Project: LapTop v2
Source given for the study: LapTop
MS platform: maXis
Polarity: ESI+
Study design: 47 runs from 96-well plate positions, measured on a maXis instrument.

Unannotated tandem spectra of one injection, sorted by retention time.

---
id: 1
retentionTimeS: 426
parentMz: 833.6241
mz_array: [159.1205, 201.0851, 237.1498, 267.1610, 435.3086, 495.3493, 507.3663, 509.3338, 517.3059, 523.3090, 531.3333, 551.2950, 565.4811, 584.3380, 606.4095, 619.3568, 753.1389, 763.5016, 829.4969, 829.5688, 830.4833, 831.5410]
intensity_array: [27, 23, 25, 39, 24, 32, 36, 51, 30, 29, 25, 30, 24, 25, 26, 27, 27, 29, 24, 30, 38, 100]

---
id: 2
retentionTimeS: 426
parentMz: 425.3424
mz_array: [111.0669, 111.1193, 119.0844, 121.0608, 135.1204, 135.1472, 145.1004, 171.1181, 173.1302, 185.9328, 187.0734, 187.1469, 191.0545, 194.0235, 205.1958, 219.1318, 250.2182, 251.1808, 326.2986, 409.3538, 423.3028, 425.3437]
intensity_array: [81, 88, 74, 79, 79, 100, 74, 79, 74, 85, 78, 88, 74, 72, 81, 71, 81, 78, 78, 72, 90, 97]

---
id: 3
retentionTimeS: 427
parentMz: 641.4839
mz_array: [161.0957, 169.1313, 177.1268, 197.0804, 216.0577, 267.2055, 303.1289, 317.1762, 345.2050, 365.2687, 387.2367, 463.1253, 477.2856, 606.3935, 606.8952, 617.4084, 625.4996, 637.4485, 638.4186, 638.4547, 639.4495, 639.9431]
intensity_array: [19, 19, 21, 29, 20, 20, 21, 25, 28, 23, 26, 19, 23, 43, 49, 22, 20, 36, 40, 36, 100, 25]

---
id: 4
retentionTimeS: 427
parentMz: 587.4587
mz_array: [93.0043, 115.0355, 140.1162, 191.1948, 201.1313, 203.1103, 245.1289, 260.7793, 261.1514, 265.1389, 267.1556, 331.1789, 421.3155, 508.3646, 533.5485, 543.1407, 571.4077, 584.2180, 584.3775, 584.8826, 585.3850, 585.8908]
intensity_array: [10, 12, 10, 10, 10, 11, 11, 10, 24, 12, 18, 16, 10, 11, 10, 10, 15, 14, 96, 100, 30, 30]

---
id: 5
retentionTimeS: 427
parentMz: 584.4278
mz_array: [113.0922, 147.0858, 171.1025, 201.1511, 207.0973, 210.1159, 249.2213, 251.2408, 261.1391, 283.2664, 308.1455, 313.2707, 326.2321, 412.3795, 422.2685, 426.3099, 577.8763, 580.8439, 581.3948, 581.4113, 582.3812, 582.4261]
intensity_array: [36, 36, 45, 40, 47, 40, 36, 36, 100, 51, 36, 38, 37, 37, 39, 36, 42, 38, 83, 86, 50, 39]

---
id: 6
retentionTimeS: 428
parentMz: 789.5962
mz_array: [107.0858, 147.0690, 195.1025, 200.1061, 205.0591, 217.0557, 228.1390, 255.9783, 295.1055, 324.2043, 331.2094, 347.2430, 357.1697, 458.2810, 655.4252, 673.4525, 785.5540, 786.0497, 786.5508, 787.0699, 787.5063, 787.5234]
intensity_array: [20, 19, 24, 29, 17, 21, 17, 19, 18, 18, 18, 19, 17, 17, 19, 18, 45, 100, 50, 27, 21, 43]

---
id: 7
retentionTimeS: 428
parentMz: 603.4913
mz_array: [143.0822, 153.0908, 157.0985, 161.1323, 162.1322, 218.1116, 267.1438, 269.1387, 292.1567, 293.1547, 297.1792, 374.2316, 375.2363, 389.3141, 482.3268, 506.3669, 542.3488, 543.3632, 544.3695, 601.3909, 601.4255, 601.4927]
intensity_array: [41, 41, 41, 39, 42, 39, 46, 39, 55, 53, 37, 41, 40, 40, 59, 41, 66, 44, 39, 80, 100, 59]

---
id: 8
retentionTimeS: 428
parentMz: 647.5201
mz_array: [175.0370, 180.1114, 205.0879, 213.1360, 216.0899, 226.7744, 256.1692, 287.1154, 293.1275, 307.1933, 320.1389, 341.2879, 345.1993, 363.2498, 371.1949, 429.3000, 455.2100, 519.1278, 527.3290, 546.2224, 644.4391, 645.4330]
intensity_array: [35, 35, 37, 35, 53, 37, 35, 42, 35, 35, 40, 37, 40, 45, 36, 35, 36, 37, 44, 39, 40, 100]

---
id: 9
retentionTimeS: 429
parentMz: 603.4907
mz_array: [133.0975, 145.1004, 147.0862, 219.1348, 228.1430, 246.1530, 257.1598, 274.1577, 293.1541, 305.1703, 307.1965, 370.1942, 371.1946, 377.2958, 435.2699, 482.3132, 490.2375, 542.3428, 589.3574, 601.1204, 601.3547, 601.4129]
intensity_array: [70, 70, 47, 60, 73, 67, 57, 57, 67, 47, 65, 49, 61, 49, 57, 63, 49, 62, 47, 46, 61, 100]

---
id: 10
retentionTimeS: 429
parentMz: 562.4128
mz_array: [559.4169, 560.4173]
intensity_array: [100, 59]

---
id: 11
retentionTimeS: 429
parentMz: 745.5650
mz_array: [155.0717, 171.0998, 179.0720, 197.0878, 204.1402, 207.0957, 230.2885, 232.1343, 319.1503, 321.1001, 321.1250, 365.1508, 371.2138, 388.1964, 409.2838, 446.1949, 732.4683, 741.4543, 742.9626, 743.4626, 743.4805, 743.5339]
intensity_array: [53, 46, 51, 48, 49, 63, 47, 59, 45, 52, 50, 65, 73, 53, 48, 50, 51, 65, 52, 67, 93, 100]

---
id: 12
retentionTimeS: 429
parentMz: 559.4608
mz_array: [105.0745, 134.1020, 176.0697, 181.0921, 185.1067, 186.1335, 205.2042, 233.0751, 234.1165, 261.1488, 274.2991, 277.1388, 290.1592, 301.2113, 302.2137, 331.1803, 356.9139, 446.3588, 519.3676, 556.3898, 557.2954, 557.3974]
intensity_array: [30, 27, 25, 26, 26, 28, 27, 28, 32, 64, 29, 31, 28, 100, 51, 25, 30, 30, 29, 30, 29, 70]

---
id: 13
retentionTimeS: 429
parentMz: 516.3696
mz_array: [110.0966, 119.0822, 138.1365, 158.8045, 175.1141, 202.1194, 203.1245, 220.1285, 230.1229, 239.2323, 248.1302, 257.2473, 266.1349, 311.2283, 344.1786, 345.1781, 404.2046, 435.3389, 456.3061, 457.3169, 513.3514, 513.3990]
intensity_array: [19, 24, 19, 18, 62, 33, 21, 22, 24, 25, 100, 23, 31, 24, 53, 29, 69, 18, 63, 25, 26, 18]

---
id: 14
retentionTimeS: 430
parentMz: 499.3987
mz_array: [143.0952, 155.0851, 165.0672, 165.0901, 166.9760, 189.1679, 231.0766, 232.1237, 251.1365, 277.2148, 317.1426, 381.2786, 452.3908, 455.3181, 457.2849, 461.1793, 465.3343, 466.3314, 478.4937, 491.3589, 496.3283, 497.3535]
intensity_array: [25, 26, 27, 27, 26, 30, 30, 26, 28, 41, 30, 36, 29, 30, 39, 40, 60, 42, 27, 27, 39, 100]

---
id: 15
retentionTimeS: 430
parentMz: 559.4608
mz_array: [87.9655, 109.1021, 179.0677, 219.0569, 233.0763, 249.1003, 251.0892, 257.2171, 261.1454, 275.0812, 301.2087, 301.2604, 302.2138, 345.2047, 347.2545, 349.2635, 397.2916, 398.3506, 491.4030, 556.3863, 557.3513, 557.3817]
intensity_array: [11, 9, 9, 14, 14, 12, 9, 9, 17, 11, 100, 11, 34, 9, 13, 19, 9, 9, 9, 20, 44, 44]

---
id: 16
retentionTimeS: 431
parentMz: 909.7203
mz_array: [219.1390, 225.1033, 275.0792, 392.2050, 393.2212, 441.2228, 449.3073, 463.3442, 465.2070, 465.3120, 481.3544, 509.3474, 510.3385, 517.3106, 531.3147, 535.3332, 563.3439, 635.4296, 905.6098, 906.5900, 906.6928, 907.5952]
intensity_array: [35, 33, 32, 33, 35, 100, 35, 44, 51, 39, 37, 69, 40, 35, 42, 33, 34, 42, 55, 57, 33, 99]

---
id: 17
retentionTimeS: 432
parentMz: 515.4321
mz_array: [97.1045, 139.0752, 148.0278, 153.1238, 165.0902, 169.0019, 173.7841, 175.0684, 213.1190, 225.0735, 239.2378, 245.1334, 257.2460, 320.2183, 321.1819, 344.2439, 402.7764, 447.3591, 459.3284, 495.3431, 512.3574, 513.3718]
intensity_array: [28, 26, 26, 29, 39, 25, 28, 33, 28, 25, 25, 34, 84, 37, 31, 26, 27, 27, 26, 28, 27, 100]

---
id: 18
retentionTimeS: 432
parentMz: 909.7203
mz_array: [125.0956, 184.0706, 223.1356, 387.2523, 441.2294, 449.3101, 451.3084, 465.3282, 481.3575, 492.3401, 503.3400, 505.3527, 509.3433, 517.3211, 523.3406, 567.3753, 579.3491, 847.5444, 905.6145, 906.5701, 906.6217, 907.5810]
intensity_array: [47, 54, 53, 43, 53, 48, 42, 50, 93, 46, 57, 48, 52, 74, 60, 44, 50, 41, 100, 63, 71, 93]

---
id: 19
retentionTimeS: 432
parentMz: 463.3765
mz_array: [53.0191, 97.0653, 105.0722, 141.0663, 143.0786, 145.1008, 151.1090, 159.1147, 167.0043, 172.0765, 178.0860, 197.1520, 215.1582, 227.1367, 249.1467, 251.1649, 263.2704, 293.2089, 299.2737, 403.2874, 410.3568, 461.3333]
intensity_array: [96, 96, 96, 91, 87, 96, 91, 100, 91, 91, 93, 96, 87, 96, 96, 80, 83, 91, 81, 89, 94, 83]

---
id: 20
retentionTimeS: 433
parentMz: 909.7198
mz_array: [145.0980, 165.0928, 169.0614, 191.1396, 212.0283, 247.1316, 365.2637, 381.2198, 411.3024, 441.2151, 443.2468, 473.3286, 477.3520, 493.3109, 495.3267, 568.3611, 628.2914, 724.4604, 793.4767, 905.6252, 906.6225, 907.6118]
intensity_array: [46, 59, 49, 48, 48, 47, 64, 48, 68, 79, 66, 46, 57, 78, 73, 66, 49, 56, 47, 97, 98, 100]

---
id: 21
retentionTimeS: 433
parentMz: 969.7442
mz_array: [135.1240, 193.1159, 307.1432, 421.2950, 443.2175, 469.3426, 481.3479, 505.3506, 507.3700, 509.3490, 521.3488, 522.3480, 523.3626, 529.3510, 535.3566, 659.5293, 855.5197, 965.7601, 966.6262, 967.5975, 967.6166, 967.6406]
intensity_array: [52, 56, 75, 57, 59, 48, 57, 52, 48, 50, 55, 52, 55, 68, 75, 50, 55, 50, 58, 74, 50, 100]

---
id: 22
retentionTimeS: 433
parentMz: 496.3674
mz_array: [78.0452, 95.0879, 111.0753, 123.0798, 132.0374, 153.0931, 167.0690, 176.1093, 181.1670, 201.0437, 201.1579, 233.1975, 243.1250, 278.1825, 313.2743, 326.2912, 381.2805, 397.2814, 479.3503, 481.3484, 494.3212, 494.3583]
intensity_array: [51, 54, 51, 88, 72, 50, 49, 55, 69, 58, 80, 68, 100, 52, 79, 58, 50, 67, 81, 54, 88, 53]

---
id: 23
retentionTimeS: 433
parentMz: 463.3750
mz_array: [103.9888, 107.0857, 115.0631, 119.0909, 121.1001, 139.1104, 149.0675, 171.0451, 177.1135, 181.0887, 209.0822, 220.0924, 233.1581, 263.0866, 267.1631, 291.1627, 314.2843, 339.1382, 377.2263, 405.3066, 421.2363, 461.3250]
intensity_array: [58, 81, 75, 67, 58, 81, 97, 81, 64, 60, 79, 66, 72, 60, 61, 79, 73, 66, 67, 63, 72, 100]

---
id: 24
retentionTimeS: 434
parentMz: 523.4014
mz_array: [91.0547, 102.9572, 114.9523, 119.0996, 147.1027, 159.1224, 163.1491, 164.0724, 171.0991, 209.0769, 211.0927, 211.9299, 212.0486, 212.0940, 225.1154, 258.2504, 265.0996, 267.1183, 301.9183, 313.2737, 314.2802, 521.3528]
intensity_array: [7, 7, 8, 9, 8, 7, 9, 7, 8, 22, 100, 8, 7, 18, 7, 8, 8, 17, 8, 62, 10, 64]

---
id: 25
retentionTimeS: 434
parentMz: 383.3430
mz_array: [105.0734, 107.0858, 113.0583, 131.0841, 133.1028, 142.9336, 148.9899, 159.1213, 170.9750, 187.0163, 190.0992, 200.1545, 213.1301, 213.1708, 229.1463, 235.8165, 282.3038, 321.1429, 327.2440, 337.2953, 339.1677, 356.9930]
intensity_array: [43, 100, 50, 54, 45, 48, 48, 71, 44, 57, 49, 60, 46, 46, 46, 45, 43, 44, 47, 52, 48, 46]

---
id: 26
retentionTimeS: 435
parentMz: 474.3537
mz_array: [135.1172, 137.1345, 159.1205, 161.1335, 163.0450, 175.1422, 188.8810, 192.1114, 210.1101, 245.1164, 249.2243, 251.1997, 275.1556, 303.1254, 319.2300, 327.2368, 335.2350, 381.2151, 416.3180, 471.2992, 471.3665, 472.3677]
intensity_array: [15, 13, 16, 15, 20, 23, 15, 13, 14, 14, 13, 14, 13, 14, 22, 15, 13, 15, 14, 14, 92, 100]

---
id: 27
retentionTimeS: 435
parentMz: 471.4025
mz_array: [100.0801, 105.1459, 110.1008, 120.0913, 129.0927, 159.1154, 161.1366, 162.1451, 175.0896, 184.0774, 189.0888, 205.1416, 207.1459, 213.1591, 215.1263, 217.0820, 307.1130, 319.2251, 411.3342, 426.3426, 469.2889, 469.3574]
intensity_array: [58, 45, 45, 53, 54, 40, 44, 43, 42, 39, 50, 43, 45, 48, 41, 36, 40, 47, 40, 41, 42, 100]

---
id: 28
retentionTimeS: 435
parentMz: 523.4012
mz_array: [95.0875, 97.0595, 105.0664, 112.9548, 125.0968, 171.1233, 177.1644, 209.0786, 209.1123, 210.0817, 210.9296, 211.0946, 257.2435, 265.1060, 267.1230, 275.1083, 293.2092, 313.2727, 314.2791, 349.2655, 380.3267, 521.3445]
intensity_array: [8, 8, 13, 9, 12, 9, 8, 85, 9, 8, 8, 64, 12, 14, 36, 9, 8, 78, 30, 8, 9, 100]

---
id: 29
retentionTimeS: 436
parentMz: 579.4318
mz_array: [135.1149, 142.0578, 174.0807, 181.1226, 187.1198, 231.1737, 233.0763, 239.0893, 239.1262, 267.1194, 268.1250, 271.2744, 307.1410, 313.2722, 323.1493, 394.2776, 466.3278, 479.3081, 483.2955, 576.3836, 577.3955, 577.4425]
intensity_array: [34, 26, 22, 30, 23, 28, 22, 21, 25, 94, 26, 21, 21, 48, 33, 21, 25, 22, 24, 33, 100, 46]

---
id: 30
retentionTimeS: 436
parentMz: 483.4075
mz_array: [56.9903, 66.9625, 91.0528, 105.0705, 128.0580, 130.0639, 133.0977, 135.1334, 157.0977, 171.0985, 212.1327, 216.8477, 227.1290, 230.1348, 238.2352, 282.1403, 325.2938, 328.1549, 379.1758, 465.4865, 480.2141, 481.3525]
intensity_array: [7, 8, 10, 8, 8, 7, 7, 7, 10, 20, 7, 7, 17, 7, 8, 7, 7, 7, 7, 7, 8, 100]

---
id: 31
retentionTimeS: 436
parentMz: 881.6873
mz_array: [159.0852, 211.0935, 227.1310, 267.1276, 287.0043, 381.1973, 383.3102, 384.3149, 421.3156, 465.2720, 479.3376, 503.3243, 521.3399, 521.3830, 523.3594, 524.3599, 561.3964, 569.3397, 878.5895, 878.7037, 879.5518, 879.5990]
intensity_array: [19, 28, 21, 18, 20, 22, 66, 34, 19, 21, 24, 19, 23, 27, 100, 43, 28, 23, 30, 21, 28, 32]

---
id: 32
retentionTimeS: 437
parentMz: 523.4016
mz_array: [125.0948, 171.1032, 209.0791, 211.0936, 212.1008, 245.1342, 257.2481, 267.1178, 267.1960, 313.2723, 314.2775, 339.2926, 521.3442]
intensity_array: [6, 3, 15, 24, 4, 8, 4, 13, 3, 21, 4, 3, 100]

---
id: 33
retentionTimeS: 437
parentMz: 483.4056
mz_array: [97.1007, 107.0843, 109.0664, 112.0774, 125.0602, 125.0949, 125.1225, 126.0957, 147.0932, 151.0751, 161.0958, 171.1010, 174.0493, 189.1128, 191.1784, 227.1264, 227.1761, 240.2444, 243.2336, 349.2805, 481.3534, 481.4266]
intensity_array: [10, 20, 10, 12, 11, 23, 10, 18, 11, 10, 12, 43, 12, 12, 10, 16, 11, 16, 10, 10, 100, 10]

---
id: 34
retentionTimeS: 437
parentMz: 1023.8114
mz_array: [211.0942, 521.3447, 522.3477, 523.3611, 524.3638, 525.3676]
intensity_array: [4, 24, 10, 100, 29, 6]

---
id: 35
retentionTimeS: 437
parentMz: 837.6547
mz_array: [95.0855, 170.9960, 271.0617, 313.2632, 333.2011, 352.2137, 513.3856, 521.3456, 522.3510, 523.3610, 524.3679, 529.2889, 539.2750, 606.3367, 626.6138, 746.6866, 833.5593, 834.5480, 834.5983, 835.1871, 835.4437, 835.5606]
intensity_array: [45, 32, 38, 32, 31, 39, 34, 84, 43, 100, 58, 38, 37, 34, 32, 32, 48, 58, 49, 34, 32, 90]

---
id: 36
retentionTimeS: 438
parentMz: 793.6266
mz_array: [74.8893, 93.0724, 139.0777, 168.8082, 184.0664, 209.1198, 231.1404, 291.0917, 301.2105, 309.1272, 349.2023, 380.2170, 419.2486, 448.2012, 533.0847, 636.4255, 751.8900, 752.7791, 774.5204, 789.4929, 790.5036, 791.5287]
intensity_array: [23, 24, 22, 24, 33, 36, 22, 22, 25, 22, 29, 24, 26, 22, 23, 24, 23, 23, 23, 22, 30, 100]

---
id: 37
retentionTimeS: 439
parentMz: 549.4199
mz_array: [107.0838, 131.0887, 145.1005, 151.0310, 153.0562, 163.1136, 171.0973, 187.1497, 189.1381, 201.1172, 211.0955, 224.1052, 263.1535, 267.1485, 339.2824, 370.0885, 387.3392, 479.2733, 482.3823, 487.3697, 546.3445, 547.3590]
intensity_array: [25, 21, 22, 23, 27, 27, 42, 34, 25, 22, 54, 26, 25, 21, 33, 25, 23, 23, 23, 23, 48, 100]

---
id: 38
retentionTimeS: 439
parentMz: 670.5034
mz_array: [141.0924, 179.2105, 213.1131, 233.0793, 283.2574, 313.3475, 315.1206, 337.1639, 375.2094, 401.1701, 401.2349, 425.3674, 445.3304, 481.3365, 603.4084, 607.4483, 633.1663, 667.4661, 667.5174, 667.9164, 668.4496, 668.5101]
intensity_array: [48, 39, 36, 33, 57, 41, 34, 43, 42, 37, 37, 49, 51, 34, 35, 34, 34, 100, 63, 42, 86, 40]

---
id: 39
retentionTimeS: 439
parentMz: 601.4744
mz_array: [111.0460, 149.0992, 153.0957, 158.1037, 173.0877, 221.0879, 235.0904, 243.0474, 273.2102, 279.1587, 288.0901, 288.1340, 301.1648, 303.0459, 319.2029, 323.1437, 349.2543, 487.3126, 497.3993, 583.3698, 598.4188, 599.4113]
intensity_array: [19, 19, 17, 17, 17, 20, 26, 17, 19, 18, 19, 17, 18, 22, 20, 20, 21, 18, 18, 25, 22, 100]

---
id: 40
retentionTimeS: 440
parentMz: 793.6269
mz_array: [184.0725, 201.1708, 216.2536, 233.1977, 273.1115, 283.2083, 307.1409, 308.1669, 355.1993, 362.2271, 365.2433, 374.2354, 383.2550, 415.2653, 571.9707, 617.4084, 742.3505, 748.3496, 789.5127, 790.4616, 791.4758, 791.5271]
intensity_array: [47, 43, 34, 34, 33, 40, 41, 33, 34, 33, 34, 35, 47, 41, 32, 32, 32, 35, 35, 38, 87, 100]

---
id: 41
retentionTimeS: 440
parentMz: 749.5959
mz_array: [162.1752, 231.1388, 269.1463, 318.2949, 323.1719, 353.1799, 382.2174, 383.1628, 421.2990, 423.3055, 435.2795, 449.3184, 467.3459, 505.3326, 591.3886, 623.1733, 745.4620, 746.5060, 747.3653, 747.4138, 747.4830, 747.5175]
intensity_array: [60, 63, 59, 64, 87, 74, 62, 61, 67, 74, 67, 82, 75, 83, 65, 61, 77, 83, 65, 90, 100, 91]

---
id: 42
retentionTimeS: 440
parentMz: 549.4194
mz_array: [56.9783, 95.0967, 98.9810, 115.0418, 119.0853, 123.1196, 201.1510, 209.0819, 211.0959, 224.0932, 249.1101, 265.1000, 267.1222, 296.1619, 389.2787, 414.4981, 459.3415, 463.3222, 507.3427, 547.3609, 547.4023, 547.4526]
intensity_array: [14, 19, 14, 15, 14, 14, 14, 18, 48, 15, 14, 20, 21, 15, 24, 15, 14, 25, 17, 100, 46, 14]

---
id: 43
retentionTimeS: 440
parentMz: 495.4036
mz_array: [95.0928, 135.0756, 150.9161, 166.0967, 183.0960, 197.0746, 209.1082, 239.1238, 255.1548, 291.1968, 313.2734, 314.2800, 315.2229, 315.2723, 342.3282, 380.2683, 381.2726, 382.2797, 423.2801, 439.3186, 451.3513, 493.3450]
intensity_array: [23, 24, 22, 21, 29, 22, 21, 29, 25, 25, 69, 21, 23, 26, 28, 28, 100, 64, 35, 22, 21, 58]

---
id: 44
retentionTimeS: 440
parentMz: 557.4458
mz_array: [95.0889, 137.0938, 151.1116, 153.0919, 163.1135, 189.0615, 209.0794, 216.0811, 233.1167, 244.1211, 245.0821, 249.1427, 249.1741, 261.1441, 279.1121, 391.2574, 400.8354, 454.5466, 469.2996, 521.3774, 529.3400, 555.3878]
intensity_array: [16, 16, 16, 18, 17, 17, 22, 16, 35, 16, 17, 18, 16, 23, 20, 16, 17, 18, 19, 17, 17, 100]

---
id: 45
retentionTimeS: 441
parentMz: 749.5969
mz_array: [64.0209, 127.9814, 139.1129, 149.0823, 155.1398, 179.0722, 197.0904, 267.1179, 277.2342, 385.2262, 419.2425, 487.3484, 505.3310, 524.9711, 540.6367, 559.3602, 565.3444, 645.0306, 745.4593, 745.5251, 746.5153, 747.4792]
intensity_array: [42, 41, 43, 55, 44, 43, 41, 43, 50, 55, 65, 48, 43, 52, 44, 49, 46, 44, 47, 66, 63, 100]

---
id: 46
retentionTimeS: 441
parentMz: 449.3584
mz_array: [101.0673, 113.9355, 123.1329, 138.0665, 171.1156, 174.0755, 183.1021, 191.1791, 209.0796, 211.0134, 215.1265, 245.2162, 256.0579, 257.1633, 320.6943, 326.2162, 330.2440, 420.6588, 436.7487, 446.3239, 447.2949, 447.3410]
intensity_array: [65, 72, 65, 60, 69, 59, 62, 72, 67, 65, 58, 59, 64, 62, 62, 59, 64, 64, 63, 100, 59, 81]

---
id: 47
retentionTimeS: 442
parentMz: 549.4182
mz_array: [122.8771, 125.0958, 135.0780, 173.0904, 201.0102, 209.0791, 211.0961, 218.1529, 224.0904, 233.1219, 249.1115, 267.1537, 291.1189, 307.1864, 316.8103, 320.1782, 361.2402, 423.8542, 431.2596, 471.3182, 485.2528, 547.3580]
intensity_array: [15, 18, 18, 19, 21, 25, 26, 21, 16, 16, 17, 25, 16, 16, 17, 16, 19, 17, 17, 17, 23, 100]

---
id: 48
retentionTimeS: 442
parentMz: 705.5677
mz_array: [265.1508, 465.3263, 702.4606, 703.4748]
intensity_array: [40, 46, 50, 100]

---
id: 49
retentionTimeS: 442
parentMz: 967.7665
mz_array: [112.0794, 247.1443, 279.1587, 327.2369, 387.2361, 402.2023, 449.3203, 485.2509, 495.3627, 496.3644, 523.3570, 549.3580, 549.4711, 554.3671, 582.3354, 617.3344, 928.6544, 963.6392, 963.6732, 964.6885, 965.4800, 965.6305]
intensity_array: [35, 41, 36, 36, 45, 32, 38, 61, 96, 43, 62, 34, 34, 32, 40, 37, 36, 37, 60, 59, 32, 100]

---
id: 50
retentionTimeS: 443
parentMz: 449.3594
mz_array: [95.0928, 105.0644, 109.1037, 110.1280, 115.9052, 124.0459, 124.9178, 128.1501, 131.0796, 149.0919, 173.1309, 174.1043, 180.0927, 253.0596, 267.1503, 269.8907, 353.0925, 377.8061, 381.2812, 385.2404, 420.8666, 447.3495]
intensity_array: [56, 49, 52, 52, 55, 52, 58, 64, 64, 51, 100, 48, 47, 47, 48, 47, 58, 58, 54, 84, 64, 88]

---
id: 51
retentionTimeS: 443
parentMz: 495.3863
mz_array: [121.1046, 149.1478, 158.0962, 181.0948, 183.1344, 247.0911, 248.1331, 299.1467, 311.1618, 313.2771, 340.8949, 381.2783, 382.2675, 423.2874, 427.7481, 439.3113, 465.3706, 484.1176, 489.2108, 492.3398, 492.3762, 493.3488]
intensity_array: [15, 14, 14, 15, 17, 14, 14, 14, 15, 14, 14, 40, 20, 21, 14, 27, 17, 15, 15, 25, 18, 100]

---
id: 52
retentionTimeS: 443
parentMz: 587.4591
mz_array: [128.0173, 131.0864, 136.0364, 261.1394, 277.1489, 283.2101, 287.1693, 317.1823, 333.1642, 379.2739, 385.3308, 411.1165, 425.2594, 427.3564, 475.4368, 479.3167, 527.4020, 529.4035, 530.4077, 583.4990, 584.4694, 585.4013]
intensity_array: [47, 69, 37, 90, 40, 37, 37, 73, 51, 39, 41, 44, 37, 62, 37, 40, 37, 100, 95, 37, 41, 77]

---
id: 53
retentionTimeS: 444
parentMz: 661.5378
mz_array: [659.4402]
intensity_array: [100]

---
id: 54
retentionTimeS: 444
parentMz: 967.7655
mz_array: [140.0785, 226.1490, 279.9300, 431.3403, 440.2921, 449.3179, 450.3305, 453.3075, 485.2497, 487.3125, 537.3785, 538.3638, 545.3721, 549.3871, 569.2421, 711.2931, 840.5231, 937.2870, 963.6080, 964.6365, 965.6577, 965.7254]
intensity_array: [35, 29, 38, 32, 30, 100, 37, 35, 41, 32, 63, 38, 29, 35, 31, 30, 31, 29, 39, 29, 97, 41]

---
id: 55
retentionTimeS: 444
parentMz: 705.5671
mz_array: [123.0821, 147.1170, 184.1368, 185.0987, 213.1215, 235.1113, 263.1319, 309.1712, 325.1395, 349.2064, 403.2402, 419.1916, 481.2778, 549.3713, 573.3297, 667.2585, 689.4353, 698.4664, 701.4877, 702.4466, 703.4768, 703.5433]
intensity_array: [28, 33, 29, 27, 28, 30, 29, 29, 29, 29, 40, 30, 36, 37, 28, 31, 30, 29, 42, 28, 100, 36]

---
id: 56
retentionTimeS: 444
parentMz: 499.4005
mz_array: [95.0839, 205.9770, 217.1054, 218.1380, 220.1427, 221.1145, 245.0853, 248.0673, 252.2441, 265.2652, 275.1208, 284.3423, 303.1774, 395.2890, 429.2917, 441.3535, 442.3606, 460.5442, 495.8579, 496.3435, 497.3393, 497.3588]
intensity_array: [59, 48, 46, 50, 55, 49, 48, 51, 54, 48, 50, 46, 75, 46, 49, 92, 85, 56, 72, 93, 60, 100]

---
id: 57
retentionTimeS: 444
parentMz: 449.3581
mz_array: [105.0725, 110.0633, 117.0749, 121.0105, 147.0521, 159.1305, 161.1310, 178.0968, 185.1329, 191.1123, 195.0997, 196.9735, 203.1103, 203.1471, 215.1788, 220.1958, 221.1142, 230.1407, 255.0024, 261.1808, 281.0757, 447.2941]
intensity_array: [100, 58, 64, 72, 67, 69, 61, 55, 61, 72, 73, 58, 75, 72, 55, 64, 73, 59, 75, 55, 73, 92]

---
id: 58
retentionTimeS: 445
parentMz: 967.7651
mz_array: [126.1076, 209.1286, 247.1633, 254.1809, 337.2117, 401.2018, 423.2292, 439.3182, 440.2676, 443.2960, 449.3179, 450.3316, 453.2804, 491.2806, 499.3841, 513.3528, 515.3284, 521.3859, 669.4236, 963.6588, 965.6119, 965.6729]
intensity_array: [34, 33, 35, 32, 36, 45, 32, 31, 31, 45, 41, 33, 31, 43, 34, 41, 32, 46, 42, 50, 33, 100]

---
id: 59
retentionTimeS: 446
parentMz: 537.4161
mz_array: [91.0548, 134.1091, 135.1150, 147.0836, 151.0360, 154.1680, 161.1085, 177.0053, 209.0767, 223.2162, 225.1071, 231.9606, 251.2032, 259.1476, 281.1893, 309.2820, 379.2961, 401.2586, 461.2662, 534.3369, 534.3759, 535.3641]
intensity_array: [30, 28, 30, 29, 30, 30, 37, 30, 31, 31, 68, 33, 36, 39, 38, 40, 30, 36, 32, 35, 34, 100]

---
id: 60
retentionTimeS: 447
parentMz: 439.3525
mz_array: [102.8525, 115.0527, 128.0625, 135.1128, 147.1150, 151.0361, 184.1749, 185.1775, 188.1715, 206.1487, 207.1005, 211.1870, 235.9819, 310.3526, 327.2319, 369.1143, 384.6909, 394.9695, 395.1988, 395.3055, 436.3420, 437.2902]
intensity_array: [51, 49, 76, 73, 60, 67, 67, 61, 72, 54, 58, 100, 57, 57, 87, 57, 88, 57, 61, 66, 60, 51]
